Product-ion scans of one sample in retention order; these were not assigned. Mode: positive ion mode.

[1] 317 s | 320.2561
ProductMz: 51.033 68.029 80.949 84.045 88.034 90.977 91.886 91.889 107.967 120.129 123.081 184.890 207.843 230.047 238.849 309.116 314.131 320.256
Relative intensity: 1 1 3 2 2 2 2 1 2 2 2 2 2 2 2 2 2 100

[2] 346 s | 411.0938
ProductMz: 80.948 90.977 371.162 411.094
Relative intensity: 18 10 5 100

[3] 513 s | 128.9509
ProductMz: 77.999 86.007 87.005 96.010 111.969 113.964
Relative intensity: 11 6 100 9 5 73

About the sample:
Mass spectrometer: Q Exactive
Study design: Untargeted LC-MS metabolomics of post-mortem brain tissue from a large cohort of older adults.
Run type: blank
Study: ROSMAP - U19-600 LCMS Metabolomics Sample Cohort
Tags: brain
Repository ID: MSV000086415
